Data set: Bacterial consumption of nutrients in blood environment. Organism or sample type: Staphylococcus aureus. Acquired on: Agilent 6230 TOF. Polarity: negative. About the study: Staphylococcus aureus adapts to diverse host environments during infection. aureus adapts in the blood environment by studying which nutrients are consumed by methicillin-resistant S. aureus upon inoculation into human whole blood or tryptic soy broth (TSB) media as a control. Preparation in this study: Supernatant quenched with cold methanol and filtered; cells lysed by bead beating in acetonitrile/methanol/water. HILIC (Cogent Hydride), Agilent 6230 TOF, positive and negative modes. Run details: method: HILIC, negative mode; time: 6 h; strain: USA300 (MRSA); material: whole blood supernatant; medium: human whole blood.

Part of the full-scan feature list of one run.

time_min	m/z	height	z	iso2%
1.01	200.958	3.3e4	-	-
1.01	250.737	2.7e4	-	-
1.01	241.910	2.5e4	-	-
1.01	243.909	2.5e4	-	-
1.03	572.300	3.2e4	-	-
1.03	245.984	2.5e4	-	-
1.03	623.366	2.2e4	-	-
1.03	176.040	1.8e4	-	-
1.03	180.892	1.7e4	-	-
1.05	504.339	2.7e4	-	-
1.05	471.308	2.6e4	-	-
1.05	327.184	2.3e4	-	-
1.06	439.339	3.5e4	-	-
1.06	159.100	3.2e4	-	-
1.06	353.219	2.3e4	-	-
1.06	435.167	2.0e4	-	-
1.06	130.054	2.0e4	-	-
1.08	383.224	3.1e4	-	-
1.08	358.200	2.7e4	-	-
1.08	189.070	2.4e4	-	-
1.08	234.033	2.4e4	-	-
1.08	558.432	2.1e4	-	-
1.08	349.200	1.8e4	-	-
1.08	300.042	1.6e4	-	-
1.10	267.116	3.2e4	-	-
1.10	385.219	3.1e4	-	-
1.10	218.037	2.3e4	-	-
1.10	266.072	2.2e4	-	-
1.10	264.740	2.0e4	-	-
1.10	270.736	1.9e4	-	-
1.10	389.202	1.7e4	-	-
1.11	236.095	3.5e4	-	-
1.11	182.928	3.1e4	-	-
1.13	433.231	3.3e4	-	-
1.13	151.037	2.3e4	-	-
1.13	541.168	1.8e4	-	-
1.13	164.038	1.1e4	-	-
1.15	284.963	3.5e4	-	-
1.15	158.078	1.7e4	-	-
1.15	57.034	1.4e4	-	-
1.16	319.061	2.2e4	-	-
1.16	459.211	1.9e4	-	-
1.16	71.013	1.8e4	-	-
1.16	635.012	1.7e4	-	-
1.16	662.314	1.3e4	-	-
1.16	641.020	1.2e4	-	-
1.18	484.282	3.4e4	-	-
1.18	257.947	2.1e4	-	-
1.18	170.946	2.1e4	-	-
1.18	171.021	1.8e4	-	-
1.18	432.983	1.7e4	-	-
1.18	221.096	1.6e4	-	-
1.18	255.081	1.2e4	-	-
1.18	430.986	1.2e4	-	-
1.20	224.785	3.5e4	-	-
1.20	243.970	3.4e4	-	-
1.20	221.029	3.3e4	-	-
1.20	246.058	2.8e4	-	-
1.20	272.945	2.6e4	-	-
1.20	333.120	2.3e4	-	-
1.20	498.291	1.7e4	-	-
1.20	99.040	1.5e4	-	-
1.20	250.976	1.3e4	-	-
1.20	142.045	1.3e4	-	-
1.20	438.120	1.1e4	-	-
1.20	296.067	1.1e4	-	-
1.20	359.137	1.0e4	-	-
1.20	336.089	9.3e3	-	-
1.20	80.211	8.0e3	-	-
1.21	279.857	3.0e4	-	-
1.21	277.859	2.8e4	-	-
1.21	249.864	2.0e4	-	-
1.21	281.062	2.0e4	-	-
1.21	130.955	1.8e4	-	-
1.21	251.862	1.8e4	-	-
1.21	257.817	1.5e4	-	-
1.21	225.888	1.5e4	-	-
1.21	122.983	1.2e4	-	-
1.21	227.886	1.2e4	-	-
1.21	213.887	1.1e4	-	-
1.21	259.813	1.0e4	-	-
1.21	158.042	1.0e4	-	-
1.21	199.053	7.4e3	-	-
1.21	412.128	7.2e3	-	-
1.23	162.046	3.0e4	-	-
1.23	237.065	2.8e4	-	-
1.23	352.074	1.3e4	-	-
1.23	310.062	1.3e4	-	-
1.23	292.063	8.1e3	-	-
1.25	311.072	2.8e4	-	-
1.25	139.013	2.4e4	-	-
1.25	138.970	2.1e4	-	-
1.25	120.037	1.8e4	-	-
1.25	197.022	1.8e4	-	-
1.25	413.980	1.0e4	-	-
1.25	98.966	1.0e4	-	-
1.25	1038.010	9.0e3	-	-
1.26	619.036	3.5e4	-	-
1.26	421.003	3.3e4	-	-
1.26	630.141	2.8e4	-	-
1.26	389.057	2.1e4	-	-
1.26	305.040	1.5e4	-	-
1.26	327.179	1.2e4	-	-
1.26	345.964	1.1e4	-	-
1.28	646.259	2.7e4	-	-
1.28	1107.049	1.3e4	-	-
1.28	624.336	1.3e4	-	-
1.28	672.238	1.1e4	-	-
1.28	144.059	9.1e3	-	-
1.30	256.954	2.5e4	-	-
1.30	249.963	1.1e4	-	-
1.30	159.019	7.6e3	-	-
1.31	169.026	3.1e4	-	-
1.31	369.068	2.8e4	-	-
1.31	301.076	2.4e4	-	-
1.31	152.015	2.2e4	-	-
1.31	364.081	2.0e4	-	-
1.31	221.031	1.8e4	-	-
1.31	172.028	1.7e4	-	-
1.31	332.054	1.4e4	-	-
1.31	72.991	1.2e4	-	-
1.31	389.149	8.7e3	-	-
1.31	138.010	7.3e3	-	-
1.31	733.284	6.9e3	-	-
1.33	390.176	3.4e4	-	-
1.33	326.079	2.8e4	-	-
1.33	75.008	2.2e4	-	-
1.33	116.034	2.0e4	-	-
1.33	306.075	1.4e4	-	-
1.33	473.170	1.3e4	-	-
1.33	479.152	1.2e4	-	-
1.35	218.063	3.5e4	-	-
1.35	271.068	3.4e4	-	-
1.35	280.088	2.4e4	-	-
1.35	342.048	2.2e4	-	-
1.35	451.134	2.0e4	-	-
1.35	262.082	1.7e4	-	-
1.35	261.053	1.7e4	-	-
1.35	302.054	1.3e4	-	-
1.35	464.300	1.1e4	-	-
1.35	1056.919	9.8e3	-	-
1.35	316.113	8.7e3	-	-
1.36	220.791	3.4e4	-	-
1.36	288.875	3.2e4	-	-
1.36	290.873	3.1e4	-	-
1.36	392.137	2.8e4	-	-
1.36	132.029	2.7e4	-	-
1.36	568.297	2.7e4	-	-
1.36	404.143	2.6e4	-	-
1.36	112.038	2.4e4	-	-
1.36	285.073	2.4e4	-	-
1.36	242.115	2.3e4	-	-
1.36	405.148	2.3e4	-	-
1.36	503.209	2.1e4	-	-
1.36	394.119	2.0e4	-	-
1.36	582.311	1.9e4	-	-
1.36	207.960	1.8e4	-	-
1.36	340.194	1.8e4	-	-
1.36	282.081	1.6e4	-	-
1.36	201.966	1.6e4	-	-
1.36	420.137	1.5e4	-	-
1.36	475.213	1.5e4	-	-
1.36	588.366	1.3e4	-	-
1.36	465.164	1.2e4	-	-
1.36	300.060	1.2e4	-	-
1.36	303.999	1.0e4	-	-
1.36	431.143	6.9e3	-	-
1.36	428.150	6.1e3	-	-
1.38	184.022	3.5e4	-	-
1.38	207.810	2.9e4	-	-
1.38	371.157	2.3e4	-	-
1.38	554.288	1.7e4	-	-
1.38	182.835	1.3e4	-	-
1.38	156.014	1.2e4	-	-
1.38	414.122	8.3e3	-	-
1.38	252.066	6.7e3	-	-
1.40	209.807	3.5e4	-	-
1.40	72.942	3.2e4	-	-
1.40	198.806	2.7e4	-	-
1.40	204.088	2.7e4	-	-
1.40	211.804	2.2e4	-	-
1.40	197.027	2.1e4	-	-
1.40	196.809	2.0e4	-	-
1.40	175.837	1.9e4	-	-
1.40	157.861	1.9e4	-	-
1.40	293.056	1.8e4	-	-
1.40	382.114	1.6e4	-	-
1.40	108.900	1.6e4	-	-
1.40	229.108	1.3e4	-	-
1.40	203.797	1.3e4	-	-
1.40	412.135	1.3e4	-	-
1.40	540.271	1.3e4	-	-
1.40	427.174	1.2e4	-	-
1.40	571.496	9.7e3	-	-
1.40	151.873	6.9e3	-	-
1.40	735.452	6.5e3	-	-
1.40	177.834	6.3e3	-	-
1.41	138.860	3.1e4	-	-
1.41	259.020	2.7e4	-	-
1.41	164.834	2.2e4	-	-
1.41	203.092	1.9e4	-	-
1.41	255.072	1.5e4	-	-
1.41	501.200	1.2e4	-	-
1.41	110.898	1.0e4	-	-
1.41	96.921	1.0e4	-	-
1.41	398.134	7.2e3	-	-
1.43	168.020	3.5e4	-	-
1.43	333.068	3.3e4	-	-
1.43	343.064	2.9e4	-	-
1.43	62.987	2.1e4	-	-
1.43	244.058	2.0e4	-	-
1.43	287.055	1.6e4	-	-
1.43	138.977	1.1e4	-	-
1.43	80.215	9.4e3	-	-
1.43	212.924	8.7e3	-	-
1.43	116.956	7.5e3	-	-
1.45	264.933	7.7e3	-	-
1.46	230.835	3.1e4	-	-
1.46	214.781	2.3e4	-	-
1.46	216.779	2.1e4	-	-
1.48	425.107	3.3e4	-	-
1.50	358.047	3.4e4	-	-
1.50	367.996	2.9e4	-	-
1.50	364.122	2.8e4	-	-
1.50	368.095	2.3e4	-	-
1.50	188.006	2.1e4	-	-
1.50	494.116	1.7e4	-	-
1.50	80.207	7.7e3	-	-
1.51	378.073	3.2e4	-	-
1.51	1053.873	2.6e4	-	-
1.51	286.982	2.2e4	-	-
1.51	188.994	2.2e4	-	-
1.51	552.987	1.9e4	-	-
1.51	369.078	1.6e4	-	-
1.51	328.107	1.5e4	-	-
1.51	138.885	1.4e4	-	-
1.51	666.367	1.1e4	-	-
1.51	269.128	1.1e4	-	-
1.51	216.033	1.1e4	-	-
1.51	384.087	1.1e4	-	-
1.51	251.049	1.1e4	-	-
1.53	237.984	3.5e4	-	-
1.53	224.022	3.4e4	-	-
1.53	567.306	3.2e4	-	-
1.53	498.288	2.9e4	-	-
1.53	111.004	2.6e4	-	-
1.53	241.002	2.1e4	-	-
1.53	248.005	2.0e4	-	-
1.53	289.997	1.9e4	-	-
1.53	652.359	1.6e4	-	-
1.53	230.011	1.6e4	-	-
1.53	158.985	1.5e4	-	-
1.53	394.089	1.5e4	-	-
1.53	255.066	1.5e4	-	-
1.53	506.240	1.4e4	-	-
1.53	210.023	1.3e4	-	-
1.53	602.893	1.3e4	-	-
1.53	472.235	1.3e4	-	-
1.53	682.337	1.2e4	-	-
1.53	638.342	1.1e4	-	-
1.53	122.975	1.1e4	-	-
1.53	284.042	1.0e4	-	-
1.53	498.912	1.0e4	-	-
1.53	820.827	8.5e3	-	-
1.55	521.211	3.1e4	-	-
1.55	535.221	3.0e4	1	-
1.55	357.052	2.9e4	-	-
1.55	461.214	2.8e4	-	-
1.55	468.140	2.8e4	-	-
1.55	597.181	2.7e4	-	-
1.55	700.868	2.6e4	-	-
1.55	447.200	2.5e4	-	-
1.55	798.845	2.3e4	-	-
1.55	533.213	2.3e4	-	-
1.55	596.883	2.0e4	-	-
1.55	296.984	2.0e4	-	-
1.55	475.224	1.8e4	-	-
1.55	345.972	1.7e4	-	-
1.55	455.121	1.6e4	-	-
1.55	454.216	1.5e4	-	-
1.55	433.183	1.3e4	-	-
1.55	393.081	1.2e4	-	-
1.55	814.822	1.1e4	-	-
1.55	548.813	1.1e4	-	-
1.55	716.843	1.1e4	-	-
1.55	114.933	1.1e4	-	-
1.55	571.257	9.6e3	-	-
1.55	200.979	9.5e3	-	-
1.55	547.223	8.6e3	-	-
1.56	232.832	3.2e4	-	-
1.56	234.830	2.2e4	-	-
1.56	525.162	1.7e4	-	-
1.56	694.862	1.5e4	-	-
1.56	330.808	1.5e4	-	-
1.56	517.219	1.2e4	-	-
1.56	236.828	1.1e4	-	-
1.58	314.904	3.4e4	-	-
1.58	233.948	2.6e4	-	-
1.58	451.180	1.3e4	-	-
1.58	252.906	1.3e4	-	-
1.58	216.928	1.2e4	-	-
1.58	156.923	1.1e4	-	-
1.58	328.812	9.7e3	-	-
1.58	652.798	9.4e3	-	-
1.58	766.749	9.1e3	-	-
1.58	504.189	7.3e3	-	-
1.58	1018.977	7.2e3	-	-
1.60	154.926	3.0e4	-	-
1.60	532.839	3.0e4	-	-
1.60	322.009	2.2e4	-	-
1.60	728.793	2.2e4	-	-
1.60	526.832	2.1e4	-	-
1.60	256.921	1.8e4	-	-
1.60	646.790	1.8e4	-	-
1.60	428.855	1.7e4	-	-
1.60	154.960	1.6e4	-	-
1.60	750.776	1.5e4	-	-
1.60	744.767	1.2e4	-	-
1.60	434.864	1.1e4	-	-
1.60	848.755	1.1e4	-	-
1.60	486.106	1.1e4	-	-
1.60	427.116	1.0e4	-	-
1.60	267.049	9.7e3	-	-
1.60	488.877	8.7e3	-	-
1.61	558.973	1.1e4	-	-
1.61	221.029	7.8e3	-	-
1.63	317.027	1.6e4	-	-
1.63	572.992	1.4e4	-	-
1.63	624.326	1.4e4	-	-
1.63	508.113	1.3e4	-	-
1.63	79.957	1.2e4	-	-
1.63	285.048	1.1e4	-	-
1.63	137.975	8.6e3	-	-
1.65	583.266	3.2e4	1	-
1.65	1057.896	3.2e4	1	-
1.65	139.001	2.5e4	-	-
1.65	1017.971	2.5e4	-	-
1.65	291.029	2.4e4	-	-
1.65	346.079	2.2e4	-	-
1.65	375.021	1.9e4	-	-
1.65	619.287	1.8e4	-	-
1.65	287.049	1.8e4	-	-
1.65	385.029	1.7e4	-	-
1.65	1045.992	1.6e4	-	-
1.65	485.126	1.2e4	-	-
1.65	286.982	1.1e4	-	-
1.65	391.151	1.1e4	-	-
1.65	686.180	7.6e3	-	-
1.65	498.135	7.6e3	-	-
1.66	484.099	2.5e4	-	-
1.66	308.985	2.1e4	-	-
1.66	369.069	2.0e4	-	-
1.66	597.288	1.8e4	-	-
1.66	387.069	1.6e4	-	-
1.66	500.972	1.4e4	-	-
1.66	523.090	9.7e3	-	-
1.66	378.914	9.2e3	-	-
1.66	1015.986	8.8e3	-	-
1.66	413.085	8.3e3	-	-
1.66	671.137	8.3e3	-	-
1.66	204.001	7.9e3	-	-
1.66	552.983	7.4e3	-	-
1.68	555.247	3.3e4	-	-
1.68	473.049	3.3e4	-	-
1.68	839.161	1.4e4	-	-
1.68	937.138	1.1e4	-	-
1.68	1115.951	1.1e4	-	-
1.70	719.204	2.9e4	-	-
1.70	142.927	2.5e4	-	-
1.70	146.921	2.0e4	-	-
1.70	531.003	1.3e4	-	-
1.70	116.926	1.2e4	-	-
1.70	748.939	1.0e4	-	-
1.71	347.083	3.1e4	-	-
1.71	650.960	2.1e4	-	-
1.71	281.014	1.4e4	-	-
1.71	146.953	1.0e4	-	-
1.73	387.074	1.9e4	-	-
1.73	442.088	1.9e4	-	-
1.73	556.256	1.3e4	-	-
1.75	375.014	3.5e4	-	-
1.75	353.081	3.5e4	-	-
1.75	190.017	3.1e4	-	-
1.75	428.090	3.0e4	-	-
1.75	364.974	2.5e4	-	-
1.75	314.050	2.1e4	-	-
1.75	610.310	2.0e4	-	-
1.75	642.293	2.0e4	-	-
1.75	461.955	1.8e4	-	-
1.75	596.290	1.8e4	-	-
1.75	485.227	1.8e4	-	-
1.75	668.348	1.7e4	-	-
1.75	377.059	1.6e4	-	-
1.75	656.309	1.5e4	-	-
1.75	369.074	1.5e4	-	-
1.75	463.204	1.4e4	-	-
1.75	158.987	1.3e4	-	-
1.75	175.022	1.2e4	-	-
1.75	514.245	1.2e4	-	-
1.75	349.055	1.2e4	-	-
